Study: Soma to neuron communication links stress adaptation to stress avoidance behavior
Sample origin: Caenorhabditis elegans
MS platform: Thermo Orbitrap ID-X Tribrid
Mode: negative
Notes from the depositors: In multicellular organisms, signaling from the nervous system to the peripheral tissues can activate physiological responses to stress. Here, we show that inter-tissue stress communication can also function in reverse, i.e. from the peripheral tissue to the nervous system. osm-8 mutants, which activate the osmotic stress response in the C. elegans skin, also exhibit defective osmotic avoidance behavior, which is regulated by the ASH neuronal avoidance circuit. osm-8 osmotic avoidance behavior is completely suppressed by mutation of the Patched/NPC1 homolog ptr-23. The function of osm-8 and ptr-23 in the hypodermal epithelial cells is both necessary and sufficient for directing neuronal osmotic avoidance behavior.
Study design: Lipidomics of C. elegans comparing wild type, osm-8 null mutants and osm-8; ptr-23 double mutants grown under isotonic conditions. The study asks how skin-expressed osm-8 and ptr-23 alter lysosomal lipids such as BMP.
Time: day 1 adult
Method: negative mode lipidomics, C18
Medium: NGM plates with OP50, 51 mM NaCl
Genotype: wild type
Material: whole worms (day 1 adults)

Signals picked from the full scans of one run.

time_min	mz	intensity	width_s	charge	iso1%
15.37	690.4947	8.3e4	6	-	-
15.37	485.2387	7.8e4	170	-	-
15.37	357.2641	6.0e4	32	-	-
15.37	339.2536	5.7e4	24	-	-
15.40	523.5091	4.0e5	8	1	41
15.40	817.6427	2.1e5	8	-	-
15.40	928.6249	1.3e5	8	1	57
15.40	309.1705	8.1e4	204	-	-
15.40	434.2108	6.8e4	90	-	-
15.40	561.3277	6.2e4	104	-	-
15.40	469.2438	4.9e4	35	-	-
15.43	624.5567	4.7e5	8	1	36
15.43	738.5432	2.5e5	8	-	-
15.43	784.5464	7.3e4	6	-	-
15.43	441.2490	6.6e4	78	-	-
15.43	537.3462	6.0e4	55	-	-
15.45	417.2488	1.2e5	566	-	-
15.45	311.2953	7.8e4	131	-	-
15.45	485.2751	6.2e4	69	-	-
15.45	421.2438	5.8e4	102	-	-
15.45	397.2591	5.8e4	75	-	-
15.45	543.2806	4.5e4	12	-	-
15.48	1484.1050	1.5e5	6	1	81
15.48	719.3135	7.7e4	21	-	-
15.48	295.1185	6.3e4	638	-	-
15.48	499.2908	5.1e4	26	-	-
15.48	411.2020	5.0e4	50	-	-
15.48	404.2003	4.9e4	37	-	-
15.48	890.5491	4.9e4	8	-	-
15.50	773.6162	3.3e5	8	1	55
15.50	612.5565	3.1e5	6	1	36
15.50	830.5902	1.4e5	6	1	50
15.50	1477.0795	1.3e5	6	-	-
15.50	789.5392	1.1e5	8	-	-
15.50	455.2646	7.1e4	128	-	-
15.50	515.3220	6.2e4	85	-	-
15.50	563.2707	4.9e4	17	-	-
15.50	409.2956	4.8e4	12	-	-
15.50	577.2862	4.7e4	14	-	-
15.53	802.6398	4.7e5	8	1	43
